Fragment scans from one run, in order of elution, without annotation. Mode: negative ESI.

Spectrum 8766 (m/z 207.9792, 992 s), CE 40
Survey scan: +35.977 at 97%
| m/z | rel. int. |
|---|---|
| 57.322 | 99 |
| 59.014 | 999 |
| 142.691 | 113 |
| 177.969 | 121 |
| 178.911 | 195 |
| 196.491 | 113 |

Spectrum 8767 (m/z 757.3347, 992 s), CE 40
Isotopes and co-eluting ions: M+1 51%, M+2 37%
| m/z | rel. int. |
|---|---|
| 78.960 | 405 |
| 115.921 | 999 |
| 153.174 | 330 |
| 245.857 | 360 |
| 342.716 | 409 |
| 363.902 | 376 |
| 566.816 | 366 |

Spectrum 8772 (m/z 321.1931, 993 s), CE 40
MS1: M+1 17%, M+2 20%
| m/z | rel. int. |
|---|---|
| 76.970 | 354 |
| 94.981 | 115 |
| 112.974 | 60 |
| 141.103 | 56 |
| 149.827 | 56 |
| 150.989 | 92 |
| 302.285 | 250 |
| 303.182 | 431 |
| 321.193 | 999 |

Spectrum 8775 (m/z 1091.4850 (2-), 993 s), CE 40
| m/z | rel. int. |
|---|---|
| 158.960 | 88 |
| 265.208 | 73 |
| 290.088 | 487 |
| 302.288 | 108 |
| 1091.486 | 999 |
| 1287.462 | 94 |
| 1580.139 | 83 |
| 1891.873 | 110 |
| 1892.869 | 121 |
| 1893.812 | 90 |

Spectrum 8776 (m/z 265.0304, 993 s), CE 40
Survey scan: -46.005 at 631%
| m/z | rel. int. |
|---|---|
| 80.871 | 84 |
| 96.960 | 114 |
| 131.014 | 243 |
| 133.010 | 999 |
| 170.906 | 91 |
| 221.024 | 253 |
| 265.032 | 324 |

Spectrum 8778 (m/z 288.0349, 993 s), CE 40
| m/z | rel. int. |
|---|---|
| 90.110 | 236 |
| 143.029 | 272 |
| 155.052 | 227 |
| 288.037 | 999 |

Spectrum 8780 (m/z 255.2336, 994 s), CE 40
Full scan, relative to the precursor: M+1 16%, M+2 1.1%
| m/z | rel. int. |
|---|---|
| 116.929 | 6 |
| 255.234 | 999 |

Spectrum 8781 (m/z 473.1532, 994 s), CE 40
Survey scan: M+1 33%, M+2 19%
| m/z | rel. int. |
|---|---|
| 72.035 | 63 |
| 140.142 | 70 |
| 228.930 | 231 |
| 270.925 | 120 |
| 302.306 | 200 |
| 317.003 | 86 |
| 423.115 | 230 |
| 455.142 | 102 |
| 459.135 | 87 |
| 473.153 | 999 |

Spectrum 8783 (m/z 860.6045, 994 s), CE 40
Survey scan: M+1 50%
| m/z | rel. int. |
|---|---|
| 63.017 | 165 |
| 78.959 | 257 |
| 245.919 | 162 |
| 281.250 | 999 |
| 302.268 | 170 |
| 317.763 | 192 |
| 411.372 | 170 |
| 481.405 | 168 |
| 739.438 | 197 |

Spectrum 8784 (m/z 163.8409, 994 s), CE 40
| m/z | rel. int. |
|---|---|
| 119.924 | 59 |
| 129.912 | 61 |
| 144.034 | 245 |
| 163.841 | 999 |

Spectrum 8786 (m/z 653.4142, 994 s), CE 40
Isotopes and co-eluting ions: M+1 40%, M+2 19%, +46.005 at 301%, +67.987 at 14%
| m/z | rel. int. |
|---|---|
| 101.138 | 401 |
| 111.085 | 304 |
| 111.958 | 328 |
| 361.394 | 374 |
| 409.192 | 999 |
| 653.405 | 608 |

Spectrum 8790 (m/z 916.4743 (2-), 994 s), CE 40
| m/z | rel. int. |
|---|---|
| 130.945 | 106 |
| 149.127 | 61 |
| 154.051 | 64 |
| 272.785 | 59 |
| 290.088 | 331 |
| 710.136 | 60 |
| 916.471 | 999 |
| 945.754 | 59 |
| 1542.843 | 181 |
| 1543.848 | 129 |

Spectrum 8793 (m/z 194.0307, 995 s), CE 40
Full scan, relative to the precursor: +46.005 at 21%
| m/z | rel. int. |
|---|---|
| 130.018 | 999 |
| 160.144 | 457 |
| 174.026 | 437 |
| 176.022 | 454 |

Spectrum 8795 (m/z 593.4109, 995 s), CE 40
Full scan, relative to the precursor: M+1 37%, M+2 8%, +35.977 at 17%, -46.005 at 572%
| m/z | rel. int. |
|---|---|
| 98.050 | 262 |
| 243.790 | 273 |
| 302.285 | 999 |
| 521.567 | 282 |
| 542.115 | 255 |

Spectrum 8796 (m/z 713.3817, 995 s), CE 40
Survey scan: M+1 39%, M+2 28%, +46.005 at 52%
| m/z | rel. int. |
|---|---|
| 70.987 | 473 |
| 215.158 | 409 |
| 226.887 | 528 |
| 598.172 | 453 |
| 713.382 | 999 |

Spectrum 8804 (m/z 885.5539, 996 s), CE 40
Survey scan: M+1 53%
| m/z | rel. int. |
|---|---|
| 74.939 | 216 |
| 78.959 | 552 |
| 129.899 | 297 |
| 150.858 | 229 |
| 283.265 | 537 |
| 302.309 | 477 |
| 885.546 | 999 |

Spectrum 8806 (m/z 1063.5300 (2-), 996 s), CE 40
| m/z | rel. int. |
|---|---|
| 290.089 | 819 |
| 398.132 | 317 |
| 425.726 | 338 |
| 581.173 | 342 |
| 729.306 | 487 |
| 917.468 | 999 |
| 917.983 | 406 |
| 1049.505 | 451 |
| 1544.875 | 482 |
| 1661.134 | 367 |

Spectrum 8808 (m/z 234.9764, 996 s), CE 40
| m/z | rel. int. |
|---|---|
| 59.014 | 999 |
| 90.934 | 10 |
| 103.002 | 21 |
| 106.929 | 12 |
| 148.939 | 31 |
| 190.986 | 21 |
| 191.984 | 11 |
| 207.953 | 44 |
| 234.977 | 45 |

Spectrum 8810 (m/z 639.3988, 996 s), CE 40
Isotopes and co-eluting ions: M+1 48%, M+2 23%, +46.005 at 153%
| m/z | rel. int. |
|---|---|
| 64.963 | 28 |
| 224.971 | 53 |
| 280.068 | 28 |
| 302.301 | 62 |
| 363.149 | 357 |
| 379.143 | 36 |
| 395.175 | 999 |
| 581.807 | 28 |
| 607.368 | 30 |
| 639.400 | 260 |

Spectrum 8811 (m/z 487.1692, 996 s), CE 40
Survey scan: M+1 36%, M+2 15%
| m/z | rel. int. |
|---|---|
| 96.868 | 86 |
| 242.945 | 202 |
| 284.939 | 145 |
| 302.286 | 313 |
| 437.134 | 110 |
| 487.168 | 999 |

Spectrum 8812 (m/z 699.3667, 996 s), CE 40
| m/z | rel. int. |
|---|---|
| 78.959 | 369 |
| 255.234 | 200 |
| 281.249 | 531 |
| 302.273 | 321 |
| 302.315 | 245 |
| 395.179 | 300 |
| 423.114 | 200 |
| 455.142 | 225 |
| 639.395 | 224 |
| 699.369 | 999 |

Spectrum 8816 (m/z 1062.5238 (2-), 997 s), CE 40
| m/z | rel. int. |
|---|---|
| 159.527 | 282 |
| 290.089 | 999 |
| 768.624 | 293 |
| 916.474 | 515 |
| 916.971 | 418 |
| 917.476 | 679 |
| 1028.779 | 360 |
| 1364.268 | 305 |
| 1543.864 | 457 |
| 2046.120 | 330 |

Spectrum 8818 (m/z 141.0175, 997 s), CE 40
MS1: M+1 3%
| m/z | rel. int. |
|---|---|
| 59.014 | 999 |
| 59.690 | 120 |
| 66.286 | 118 |
| 69.749 | 111 |
| 72.305 | 125 |
| 77.608 | 124 |
| 91.552 | 137 |
| 97.851 | 142 |

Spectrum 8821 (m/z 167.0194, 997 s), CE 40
| m/z | rel. int. |
|---|---|
| 67.891 | 165 |
| 147.025 | 999 |
| 153.004 | 393 |

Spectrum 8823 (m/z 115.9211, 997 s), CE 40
| m/z | rel. int. |
|---|---|
| 99.926 | 412 |
| 100.926 | 10 |
| 115.921 | 999 |

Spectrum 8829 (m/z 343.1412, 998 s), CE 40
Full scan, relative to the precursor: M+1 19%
| m/z | rel. int. |
|---|---|
| 172.948 | 312 |
| 177.903 | 381 |
| 303.037 | 358 |
| 311.674 | 270 |
| 343.140 | 999 |

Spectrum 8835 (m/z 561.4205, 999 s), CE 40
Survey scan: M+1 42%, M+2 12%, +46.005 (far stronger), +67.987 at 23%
| m/z | rel. int. |
|---|---|
| 64.066 | 150 |
| 80.964 | 153 |
| 302.270 | 352 |
| 302.312 | 404 |
| 313.327 | 167 |
| 364.220 | 187 |
| 561.417 | 999 |

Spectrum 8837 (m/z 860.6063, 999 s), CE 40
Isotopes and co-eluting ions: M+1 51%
| m/z | rel. int. |
|---|---|
| 69.047 | 461 |
| 78.960 | 730 |
| 96.941 | 571 |
| 267.114 | 534 |
| 281.249 | 999 |
| 287.828 | 560 |

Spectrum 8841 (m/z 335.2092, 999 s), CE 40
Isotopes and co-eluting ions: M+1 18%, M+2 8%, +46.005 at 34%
| m/z | rel. int. |
|---|---|
| 108.996 | 199 |
| 134.994 | 92 |
| 165.006 | 95 |
| 288.154 | 184 |
| 302.302 | 320 |
| 304.184 | 999 |

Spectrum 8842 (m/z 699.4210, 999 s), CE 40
| m/z | rel. int. |
|---|---|
| 78.959 | 225 |
| 232.821 | 195 |
| 255.235 | 363 |
| 274.812 | 215 |
| 281.250 | 999 |
| 302.302 | 296 |
| 320.134 | 246 |
| 395.173 | 392 |
| 416.379 | 196 |
| 455.140 | 510 |

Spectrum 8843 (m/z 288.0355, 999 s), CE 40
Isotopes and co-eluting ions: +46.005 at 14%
| m/z | rel. int. |
|---|---|
| 51.269 | 128 |
| 73.071 | 168 |
| 89.302 | 129 |
| 96.376 | 155 |
| 120.329 | 142 |
| 206.826 | 132 |
| 236.681 | 162 |
| 244.539 | 153 |
| 288.036 | 999 |

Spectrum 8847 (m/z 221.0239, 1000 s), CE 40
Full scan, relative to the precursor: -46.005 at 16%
| m/z | rel. int. |
|---|---|
| 87.007 | 26 |
| 88.006 | 19 |
| 89.002 | 104 |
| 177.017 | 25 |
| 203.014 | 22 |
| 221.024 | 999 |

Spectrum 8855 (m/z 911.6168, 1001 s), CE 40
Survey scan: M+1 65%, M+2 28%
| m/z | rel. int. |
|---|---|
| 75.901 | 235 |
| 101.135 | 247 |
| 172.947 | 270 |
| 188.168 | 267 |
| 193.186 | 257 |
| 199.230 | 247 |
| 302.289 | 999 |
| 555.243 | 303 |
| 590.066 | 282 |

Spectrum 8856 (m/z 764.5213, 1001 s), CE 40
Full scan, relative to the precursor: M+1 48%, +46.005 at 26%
| m/z | rel. int. |
|---|---|
| 107.066 | 337 |
| 227.203 | 347 |
| 274.883 | 722 |
| 275.880 | 447 |
| 281.250 | 681 |
| 303.234 | 999 |

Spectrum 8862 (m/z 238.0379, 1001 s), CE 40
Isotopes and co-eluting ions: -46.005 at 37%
| m/z | rel. int. |
|---|---|
| 50.341 | 117 |
| 55.162 | 98 |
| 56.289 | 119 |
| 57.105 | 96 |
| 59.014 | 999 |
| 59.463 | 122 |
| 60.017 | 167 |
| 80.396 | 109 |
| 142.399 | 99 |

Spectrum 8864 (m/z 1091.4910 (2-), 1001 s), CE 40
| m/z | rel. int. |
|---|---|
| 150.902 | 139 |
| 290.090 | 614 |
| 302.292 | 647 |
| 321.985 | 183 |
| 361.928 | 154 |
| 691.611 | 192 |
| 1091.490 | 999 |
| 1152.396 | 175 |

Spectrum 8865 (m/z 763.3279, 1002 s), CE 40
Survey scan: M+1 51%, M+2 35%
| m/z | rel. int. |
|---|---|
| 67.936 | 215 |
| 78.952 | 260 |
| 146.020 | 248 |
| 274.881 | 999 |
| 293.029 | 225 |
| 492.351 | 374 |
| 501.092 | 460 |
| 519.099 | 308 |
| 679.628 | 230 |

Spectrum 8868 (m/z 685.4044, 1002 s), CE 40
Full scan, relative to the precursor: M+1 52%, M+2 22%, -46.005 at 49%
| m/z | rel. int. |
|---|---|
| 54.032 | 98 |
| 210.216 | 92 |
| 302.285 | 127 |
| 363.149 | 303 |
| 381.161 | 999 |
| 625.384 | 470 |

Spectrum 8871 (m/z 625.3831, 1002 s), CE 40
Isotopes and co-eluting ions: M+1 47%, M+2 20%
| m/z | rel. int. |
|---|---|
| 77.046 | 20 |
| 83.017 | 18 |
| 210.956 | 58 |
| 313.055 | 20 |
| 334.179 | 19 |
| 363.150 | 284 |
| 365.129 | 76 |
| 381.160 | 999 |
| 424.978 | 20 |
| 625.382 | 268 |

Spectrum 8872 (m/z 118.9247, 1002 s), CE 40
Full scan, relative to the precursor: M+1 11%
| m/z | rel. int. |
|---|---|
| 91.835 | 19 |
| 101.925 | 26 |
| 118.925 | 999 |

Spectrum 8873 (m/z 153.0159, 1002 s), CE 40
| m/z | rel. int. |
|---|---|
| 54.894 | 28 |
| 68.045 | 26 |
| 78.959 | 40 |
| 89.002 | 28 |
| 125.110 | 32 |
| 133.010 | 999 |
| 134.009 | 35 |
| 153.016 | 213 |

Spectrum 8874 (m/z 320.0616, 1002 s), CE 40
| m/z | rel. int. |
|---|---|
| 66.994 | 915 |
| 86.275 | 968 |
| 157.266 | 999 |

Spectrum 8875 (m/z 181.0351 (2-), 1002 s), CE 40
| m/z | rel. int. |
|---|---|
| 77.343 | 319 |
| 95.177 | 351 |
| 149.009 | 999 |
| 167.020 | 904 |
| 178.627 | 359 |
| 199.004 | 341 |
| 238.614 | 330 |
| 301.210 | 352 |
| 309.775 | 346 |

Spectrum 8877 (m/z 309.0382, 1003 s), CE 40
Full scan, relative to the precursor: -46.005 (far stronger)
| m/z | rel. int. |
|---|---|
| 70.887 | 216 |
| 149.126 | 227 |
| 177.017 | 389 |
| 211.070 | 198 |
| 291.029 | 251 |
| 302.292 | 999 |

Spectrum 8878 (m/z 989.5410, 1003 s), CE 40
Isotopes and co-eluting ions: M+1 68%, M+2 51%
| m/z | rel. int. |
|---|---|
| 88.080 | 105 |
| 206.163 | 99 |
| 302.285 | 392 |
| 501.092 | 999 |
| 727.300 | 196 |
| 745.305 | 233 |

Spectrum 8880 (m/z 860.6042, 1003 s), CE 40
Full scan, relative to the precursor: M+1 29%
| m/z | rel. int. |
|---|---|
| 79.915 | 466 |
| 141.060 | 365 |
| 149.126 | 420 |
| 194.015 | 379 |
| 281.249 | 456 |
| 302.288 | 999 |
| 452.054 | 399 |
| 654.355 | 436 |
| 706.037 | 425 |
| 731.302 | 387 |

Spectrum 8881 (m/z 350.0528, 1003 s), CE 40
| m/z | rel. int. |
|---|---|
| 172.080 | 811 |
| 218.031 | 999 |
| 245.782 | 927 |

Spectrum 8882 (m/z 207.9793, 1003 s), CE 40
| m/z | rel. int. |
|---|---|
| 59.014 | 999 |
| 81.095 | 94 |
| 91.102 | 92 |
| 105.887 | 95 |
| 131.037 | 86 |
| 178.911 | 147 |

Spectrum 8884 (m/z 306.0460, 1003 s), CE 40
| m/z | rel. int. |
|---|---|
| 130.018 | 180 |
| 131.014 | 217 |
| 174.025 | 754 |
| 175.021 | 763 |
| 212.923 | 60 |
| 218.032 | 70 |
| 262.039 | 108 |
| 288.035 | 999 |
| 302.290 | 95 |
| 306.045 | 213 |

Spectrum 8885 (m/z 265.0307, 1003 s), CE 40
| m/z | rel. int. |
|---|---|
| 69.035 | 37 |
| 91.011 | 36 |
| 131.014 | 177 |
| 132.013 | 54 |
| 133.009 | 999 |
| 221.023 | 211 |
| 247.019 | 39 |
| 265.034 | 238 |

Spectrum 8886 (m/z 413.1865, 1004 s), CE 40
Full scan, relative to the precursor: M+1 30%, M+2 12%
| m/z | rel. int. |
|---|---|
| 111.873 | 73 |
| 145.942 | 87 |
| 154.948 | 181 |
| 168.963 | 999 |
| 186.974 | 104 |
| 413.189 | 162 |

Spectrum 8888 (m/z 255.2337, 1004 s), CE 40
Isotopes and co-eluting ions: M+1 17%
| m/z | rel. int. |
|---|---|
| 255.153 | 13 |
| 255.202 | 15 |
| 255.234 | 999 |
| 255.299 | 11 |

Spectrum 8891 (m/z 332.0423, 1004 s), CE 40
| m/z | rel. int. |
|---|---|
| 51.060 | 343 |
| 162.893 | 407 |
| 302.297 | 756 |
| 314.030 | 853 |
| 332.043 | 999 |

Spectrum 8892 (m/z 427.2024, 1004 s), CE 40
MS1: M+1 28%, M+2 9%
| m/z | rel. int. |
|---|---|
| 51.286 | 187 |
| 53.853 | 205 |
| 65.103 | 214 |
| 168.964 | 508 |
| 182.979 | 999 |

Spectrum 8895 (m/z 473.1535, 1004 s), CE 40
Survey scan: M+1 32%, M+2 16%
| m/z | rel. int. |
|---|---|
| 54.749 | 153 |
| 56.388 | 153 |
| 82.799 | 166 |
| 123.641 | 175 |
| 133.808 | 160 |
| 283.797 | 167 |
| 473.152 | 999 |

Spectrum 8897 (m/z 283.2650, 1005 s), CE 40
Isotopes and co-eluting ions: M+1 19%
| m/z | rel. int. |
|---|---|
| 55.063 | 7 |
| 283.265 | 999 |

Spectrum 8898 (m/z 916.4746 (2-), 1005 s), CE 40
| m/z | rel. int. |
|---|---|
| 126.057 | 55 |
| 129.901 | 57 |
| 136.524 | 44 |
| 142.052 | 56 |
| 290.089 | 248 |
| 339.119 | 48 |
| 629.081 | 50 |
| 916.474 | 999 |
| 1542.849 | 156 |
| 1543.826 | 120 |

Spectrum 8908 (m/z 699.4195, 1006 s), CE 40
| m/z | rel. int. |
|---|---|
| 129.896 | 756 |
| 253.299 | 694 |
| 270.190 | 769 |
| 280.122 | 687 |
| 281.248 | 999 |
| 302.301 | 875 |
| 349.362 | 751 |
| 395.177 | 749 |

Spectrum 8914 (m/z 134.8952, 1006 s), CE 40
| m/z | rel. int. |
|---|---|
| 53.369 | 45 |
| 57.207 | 52 |
| 60.846 | 46 |
| 78.696 | 45 |
| 97.177 | 46 |
| 103.419 | 45 |
| 103.632 | 46 |
| 113.279 | 51 |
| 129.944 | 52 |
| 134.895 | 999 |

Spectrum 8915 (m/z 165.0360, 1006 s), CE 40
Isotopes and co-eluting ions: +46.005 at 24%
| m/z | rel. int. |
|---|---|
| 56.015 | 176 |
| 67.027 | 152 |
| 96.102 | 147 |
| 145.030 | 999 |
| 149.010 | 336 |

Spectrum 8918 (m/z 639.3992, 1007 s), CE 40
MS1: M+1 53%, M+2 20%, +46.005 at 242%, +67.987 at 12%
| m/z | rel. int. |
|---|---|
| 76.961 | 85 |
| 229.001 | 88 |
| 302.286 | 141 |
| 363.150 | 182 |
| 395.176 | 999 |
| 639.396 | 260 |

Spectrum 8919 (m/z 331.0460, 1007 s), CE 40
| m/z | rel. int. |
|---|---|
| 181.133 | 258 |
| 287.039 | 381 |
| 313.034 | 840 |
| 328.686 | 266 |
| 331.045 | 999 |

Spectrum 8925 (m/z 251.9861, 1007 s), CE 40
| m/z | rel. int. |
|---|---|
| 55.913 | 741 |
| 60.358 | 760 |
| 81.185 | 918 |
| 103.094 | 879 |
| 108.182 | 767 |
| 141.690 | 921 |
| 161.955 | 999 |

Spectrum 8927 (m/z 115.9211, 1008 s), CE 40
| m/z | rel. int. |
|---|---|
| 99.926 | 392 |
| 100.926 | 9 |
| 115.921 | 999 |

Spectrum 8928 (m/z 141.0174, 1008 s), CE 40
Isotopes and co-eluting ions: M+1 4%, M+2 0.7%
| m/z | rel. int. |
|---|---|
| 59.014 | 999 |
| 65.060 | 37 |
| 75.794 | 39 |
| 76.389 | 40 |
| 127.272 | 45 |
| 133.554 | 40 |

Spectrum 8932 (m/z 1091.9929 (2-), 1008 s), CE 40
| m/z | rel. int. |
|---|---|
| 191.829 | 190 |
| 195.884 | 230 |
| 267.138 | 209 |
| 290.090 | 210 |
| 758.950 | 238 |
| 830.049 | 232 |
| 1091.986 | 999 |

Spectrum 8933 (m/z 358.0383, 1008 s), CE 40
| m/z | rel. int. |
|---|---|
| 56.104 | 218 |
| 60.503 | 231 |
| 66.541 | 224 |
| 71.578 | 259 |
| 109.076 | 240 |
| 314.032 | 550 |
| 358.039 | 999 |

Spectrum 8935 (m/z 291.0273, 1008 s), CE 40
| m/z | rel. int. |
|---|---|
| 101.133 | 179 |
| 115.050 | 179 |
| 131.014 | 346 |
| 145.030 | 531 |
| 291.030 | 999 |

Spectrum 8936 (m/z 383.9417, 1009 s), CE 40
| m/z | rel. int. |
|---|---|
| 59.014 | 999 |
| 99.007 | 230 |
| 149.123 | 337 |
| 207.981 | 310 |
| 233.062 | 247 |
| 235.974 | 444 |
| 302.305 | 340 |

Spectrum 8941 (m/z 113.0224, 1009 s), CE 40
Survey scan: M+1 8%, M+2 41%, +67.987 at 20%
| m/z | rel. int. |
|---|---|
| 59.014 | 999 |
| 61.506 | 245 |
| 66.239 | 212 |
| 68.996 | 344 |
| 97.932 | 661 |

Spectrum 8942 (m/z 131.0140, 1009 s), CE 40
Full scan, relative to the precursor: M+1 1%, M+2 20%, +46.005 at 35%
| m/z | rel. int. |
|---|---|
| 75.895 | 88 |
| 77.100 | 88 |
| 115.921 | 474 |
| 131.014 | 999 |

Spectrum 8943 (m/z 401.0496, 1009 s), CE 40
| m/z | rel. int. |
|---|---|
| 68.007 | 302 |
| 118.949 | 335 |
| 119.995 | 339 |
| 357.810 | 369 |
| 372.009 | 326 |
| 383.037 | 999 |
| 401.049 | 405 |

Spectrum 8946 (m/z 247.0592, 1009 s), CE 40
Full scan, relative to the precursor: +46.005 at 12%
| m/z | rel. int. |
|---|---|
| 59.014 | 174 |
| 115.021 | 999 |
| 142.926 | 284 |
| 223.212 | 181 |
| 232.028 | 183 |
| 247.061 | 922 |

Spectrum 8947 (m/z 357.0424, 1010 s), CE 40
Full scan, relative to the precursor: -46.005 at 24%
| m/z | rel. int. |
|---|---|
| 58.962 | 183 |
| 59.014 | 206 |
| 70.891 | 166 |
| 173.086 | 205 |
| 302.276 | 265 |
| 302.309 | 194 |
| 313.035 | 456 |
| 357.044 | 999 |

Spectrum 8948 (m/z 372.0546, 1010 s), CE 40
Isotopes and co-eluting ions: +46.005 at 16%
| m/z | rel. int. |
|---|---|
| 50.062 | 419 |
| 55.057 | 412 |
| 59.917 | 368 |
| 83.058 | 387 |
| 328.048 | 683 |
| 372.053 | 999 |

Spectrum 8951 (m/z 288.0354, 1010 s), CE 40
| m/z | rel. int. |
|---|---|
| 65.918 | 36 |
| 72.977 | 34 |
| 136.167 | 32 |
| 254.131 | 39 |
| 288.035 | 999 |

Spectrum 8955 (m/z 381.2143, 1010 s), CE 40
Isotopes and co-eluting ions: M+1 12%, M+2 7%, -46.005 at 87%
| m/z | rel. int. |
|---|---|
| 59.014 | 999 |
| 312.005 | 243 |
| 352.739 | 266 |
| 369.142 | 296 |

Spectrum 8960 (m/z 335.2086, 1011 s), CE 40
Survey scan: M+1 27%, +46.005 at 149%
| m/z | rel. int. |
|---|---|
| 100.133 | 185 |
| 108.996 | 157 |
| 302.304 | 237 |
| 303.183 | 488 |
| 335.209 | 999 |

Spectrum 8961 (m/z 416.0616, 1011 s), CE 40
| m/z | rel. int. |
|---|---|
| 166.812 | 677 |
| 207.201 | 662 |
| 239.179 | 540 |
| 398.052 | 999 |

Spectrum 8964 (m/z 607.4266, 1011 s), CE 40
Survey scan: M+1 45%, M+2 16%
| m/z | rel. int. |
|---|---|
| 59.014 | 999 |
| 258.926 | 141 |
| 303.181 | 332 |
| 315.688 | 139 |
| 400.402 | 177 |
| 547.407 | 557 |
| 582.823 | 154 |

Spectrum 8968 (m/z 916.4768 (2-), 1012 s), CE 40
| m/z | rel. int. |
|---|---|
| 203.946 | 173 |
| 290.087 | 293 |
| 608.121 | 182 |
| 916.474 | 999 |
| 1519.347 | 240 |
| 1543.869 | 199 |

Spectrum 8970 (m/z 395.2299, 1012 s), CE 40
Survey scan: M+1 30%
| m/z | rel. int. |
|---|---|
| 59.014 | 999 |
| 107.915 | 346 |
| 224.933 | 299 |
| 302.299 | 707 |
| 326.261 | 305 |
| 350.783 | 329 |
| 368.870 | 377 |

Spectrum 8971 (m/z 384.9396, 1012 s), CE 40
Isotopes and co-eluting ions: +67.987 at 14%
| m/z | rel. int. |
|---|---|
| 59.014 | 999 |
| 179.839 | 213 |
| 287.079 | 198 |
| 302.302 | 249 |

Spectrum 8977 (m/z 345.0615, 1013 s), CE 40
| m/z | rel. int. |
|---|---|
| 119.134 | 494 |
| 134.863 | 470 |
| 221.798 | 471 |
| 291.906 | 501 |
| 302.287 | 814 |
| 314.659 | 459 |
| 327.051 | 720 |
| 345.062 | 999 |

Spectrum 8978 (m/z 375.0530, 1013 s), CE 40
| m/z | rel. int. |
|---|---|
| 57.832 | 539 |
| 75.077 | 601 |
| 80.824 | 575 |
| 84.409 | 617 |
| 132.324 | 701 |
| 171.759 | 597 |
| 357.044 | 999 |

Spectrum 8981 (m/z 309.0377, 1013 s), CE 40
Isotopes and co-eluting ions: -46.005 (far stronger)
| m/z | rel. int. |
|---|---|
| 126.158 | 151 |
| 133.009 | 223 |
| 175.021 | 189 |
| 177.015 | 999 |
| 209.235 | 164 |
| 283.116 | 197 |
| 291.028 | 580 |
| 302.279 | 224 |

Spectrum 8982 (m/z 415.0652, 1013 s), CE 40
| m/z | rel. int. |
|---|---|
| 179.800 | 380 |
| 290.120 | 359 |
| 318.306 | 350 |
| 383.043 | 422 |
| 397.055 | 999 |
| 415.064 | 438 |

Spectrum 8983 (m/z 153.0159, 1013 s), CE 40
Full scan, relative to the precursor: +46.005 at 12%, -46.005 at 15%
| m/z | rel. int. |
|---|---|
| 101.136 | 43 |
| 114.175 | 53 |
| 126.699 | 44 |
| 133.010 | 999 |
| 140.222 | 42 |
| 153.016 | 210 |

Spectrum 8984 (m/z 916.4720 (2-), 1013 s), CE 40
| m/z | rel. int. |
|---|---|
| 159.936 | 306 |
| 269.948 | 298 |
| 364.813 | 317 |
| 916.465 | 999 |

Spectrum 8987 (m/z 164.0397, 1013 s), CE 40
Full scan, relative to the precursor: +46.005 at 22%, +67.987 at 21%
| m/z | rel. int. |
|---|---|
| 144.033 | 999 |
| 145.030 | 361 |
| 149.122 | 203 |
| 156.890 | 171 |

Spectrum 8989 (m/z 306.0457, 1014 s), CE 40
| m/z | rel. int. |
|---|---|
| 130.018 | 185 |
| 131.014 | 259 |
| 174.024 | 921 |
| 175.021 | 833 |
| 218.033 | 47 |
| 244.028 | 97 |
| 262.039 | 112 |
| 288.035 | 999 |
| 289.033 | 48 |
| 306.046 | 253 |

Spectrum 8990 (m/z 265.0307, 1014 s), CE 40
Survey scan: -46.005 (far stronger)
| m/z | rel. int. |
|---|---|
| 100.979 | 17 |
| 131.014 | 301 |
| 132.013 | 31 |
| 133.009 | 999 |
| 221.023 | 218 |
| 245.026 | 38 |
| 247.021 | 95 |
| 265.032 | 248 |

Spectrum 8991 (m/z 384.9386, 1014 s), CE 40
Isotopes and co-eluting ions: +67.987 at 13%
| m/z | rel. int. |
|---|---|
| 53.056 | 161 |
| 59.014 | 999 |
| 172.940 | 187 |
| 207.979 | 256 |
| 290.025 | 196 |

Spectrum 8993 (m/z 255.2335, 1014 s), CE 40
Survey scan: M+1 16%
| m/z | rel. int. |
|---|---|
| 123.861 | 6 |
| 255.234 | 999 |

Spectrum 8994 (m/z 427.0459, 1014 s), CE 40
| m/z | rel. int. |
|---|---|
| 66.924 | 517 |
| 73.074 | 420 |
| 101.909 | 430 |
| 108.858 | 482 |
| 113.120 | 453 |
| 271.742 | 459 |
| 355.206 | 538 |
| 427.045 | 999 |

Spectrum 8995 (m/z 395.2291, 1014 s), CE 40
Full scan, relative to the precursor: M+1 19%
| m/z | rel. int. |
|---|---|
| 53.995 | 577 |
| 56.132 | 626 |
| 58.530 | 461 |
| 59.014 | 999 |
| 59.854 | 516 |
| 61.549 | 531 |
| 89.242 | 567 |
| 93.947 | 564 |

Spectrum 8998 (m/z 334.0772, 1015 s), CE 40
| m/z | rel. int. |
|---|---|
| 68.963 | 550 |
| 314.030 | 999 |
| 316.027 | 836 |

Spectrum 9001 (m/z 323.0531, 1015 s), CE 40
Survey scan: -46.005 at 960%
| m/z | rel. int. |
|---|---|
| 67.099 | 622 |
| 102.065 | 548 |
| 161.891 | 589 |
| 209.229 | 714 |
| 302.278 | 999 |

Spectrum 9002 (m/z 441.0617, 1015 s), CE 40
| m/z | rel. int. |
|---|---|
| 56.483 | 333 |
| 57.579 | 328 |
| 60.322 | 435 |
| 69.270 | 313 |
| 89.390 | 357 |
| 114.173 | 456 |
| 114.519 | 353 |
| 441.060 | 999 |

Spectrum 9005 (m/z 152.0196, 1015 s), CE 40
| m/z | rel. int. |
|---|---|
| 55.249 | 44 |
| 55.300 | 41 |
| 93.144 | 38 |
| 132.013 | 999 |
| 133.009 | 370 |
| 152.020 | 136 |

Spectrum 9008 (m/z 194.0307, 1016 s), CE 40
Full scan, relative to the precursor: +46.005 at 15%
| m/z | rel. int. |
|---|---|
| 102.022 | 272 |
| 130.018 | 999 |
| 131.014 | 518 |
| 132.013 | 464 |
| 174.025 | 272 |
| 176.020 | 303 |

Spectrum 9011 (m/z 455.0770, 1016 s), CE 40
| m/z | rel. int. |
|---|---|
| 89.690 | 561 |
| 113.443 | 553 |
| 302.284 | 999 |
| 302.320 | 619 |
| 455.078 | 800 |

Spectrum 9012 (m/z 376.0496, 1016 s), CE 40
| m/z | rel. int. |
|---|---|
| 88.660 | 448 |
| 108.716 | 474 |
| 114.171 | 618 |
| 141.521 | 552 |
| 148.772 | 468 |
| 186.676 | 483 |
| 240.332 | 486 |
| 302.300 | 999 |
| 358.039 | 836 |

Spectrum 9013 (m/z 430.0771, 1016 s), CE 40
| m/z | rel. int. |
|---|---|
| 50.844 | 549 |
| 54.807 | 749 |
| 95.518 | 568 |
| 106.918 | 594 |
| 219.433 | 638 |
| 398.053 | 999 |

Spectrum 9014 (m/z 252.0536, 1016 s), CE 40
| m/z | rel. int. |
|---|---|
| 62.252 | 999 |
| 65.145 | 980 |
| 107.415 | 952 |
| 122.632 | 958 |

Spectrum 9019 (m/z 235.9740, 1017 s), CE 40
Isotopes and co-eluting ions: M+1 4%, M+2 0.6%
| m/z | rel. int. |
|---|---|
| 59.014 | 999 |
| 60.017 | 18 |
| 191.984 | 82 |
| 208.951 | 29 |
| 235.974 | 50 |

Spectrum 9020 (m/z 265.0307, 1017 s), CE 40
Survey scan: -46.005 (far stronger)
| m/z | rel. int. |
|---|---|
| 59.570 | 320 |
| 133.010 | 999 |
| 135.006 | 721 |
| 198.187 | 352 |

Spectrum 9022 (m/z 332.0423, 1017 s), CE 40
| m/z | rel. int. |
|---|---|
| 200.021 | 135 |
| 288.035 | 432 |
| 289.036 | 76 |
| 302.809 | 74 |
| 314.032 | 705 |
| 314.071 | 109 |
| 332.042 | 999 |

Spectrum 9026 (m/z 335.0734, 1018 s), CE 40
| m/z | rel. int. |
|---|---|
| 183.976 | 738 |
| 209.819 | 999 |
| 225.150 | 638 |
| 287.329 | 608 |
| 302.286 | 795 |

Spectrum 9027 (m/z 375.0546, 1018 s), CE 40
| m/z | rel. int. |
|---|---|
| 61.014 | 470 |
| 248.045 | 534 |
| 352.174 | 597 |
| 357.040 | 999 |

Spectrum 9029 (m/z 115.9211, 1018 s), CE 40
| m/z | rel. int. |
|---|---|
| 99.926 | 414 |
| 100.926 | 10 |
| 115.921 | 999 |

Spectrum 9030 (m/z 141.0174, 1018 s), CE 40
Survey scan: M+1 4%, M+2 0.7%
| m/z | rel. int. |
|---|---|
| 59.014 | 999 |
| 60.122 | 26 |
| 114.171 | 31 |

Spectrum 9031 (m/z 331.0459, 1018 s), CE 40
| m/z | rel. int. |
|---|---|
| 57.042 | 79 |
| 282.101 | 103 |
| 287.040 | 287 |
| 288.037 | 94 |
| 302.303 | 121 |
| 313.035 | 647 |
| 331.045 | 999 |

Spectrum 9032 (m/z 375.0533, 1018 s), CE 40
| m/z | rel. int. |
|---|---|
| 76.923 | 551 |
| 101.973 | 574 |
| 124.125 | 598 |
| 234.103 | 499 |
| 258.043 | 561 |
| 263.284 | 531 |
| 357.044 | 999 |

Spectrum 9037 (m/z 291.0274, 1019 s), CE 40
| m/z | rel. int. |
|---|---|
| 56.984 | 101 |
| 131.014 | 364 |
| 145.029 | 569 |
| 202.179 | 109 |
| 247.020 | 201 |
| 291.028 | 999 |

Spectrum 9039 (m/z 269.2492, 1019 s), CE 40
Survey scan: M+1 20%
| m/z | rel. int. |
|---|---|
| 132.895 | 155 |
| 269.249 | 999 |

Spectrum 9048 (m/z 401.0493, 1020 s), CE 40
| m/z | rel. int. |
|---|---|
| 140.041 | 205 |
| 357.040 | 329 |
| 383.038 | 999 |
| 401.046 | 472 |

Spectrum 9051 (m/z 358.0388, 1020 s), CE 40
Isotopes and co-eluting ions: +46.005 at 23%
| m/z | rel. int. |
|---|---|
| 69.972 | 114 |
| 88.886 | 107 |
| 284.091 | 114 |
| 314.032 | 386 |
| 315.029 | 184 |
| 358.039 | 999 |

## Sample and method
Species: Mus musculus
Instrument: Thermo Q Exactive HF hybrid Orbitrap
Genotype: wild type
Strain: C57 (wild-type control for Shank3b)
Material: anterior cingulate cortex
Sample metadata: sample source: Anterior Cingulate Cortex; chromatography: Reversed phase; Thermo Hypersil GOLD aQ (100 x 2.1mm,1.9um); treatment: WT
Study: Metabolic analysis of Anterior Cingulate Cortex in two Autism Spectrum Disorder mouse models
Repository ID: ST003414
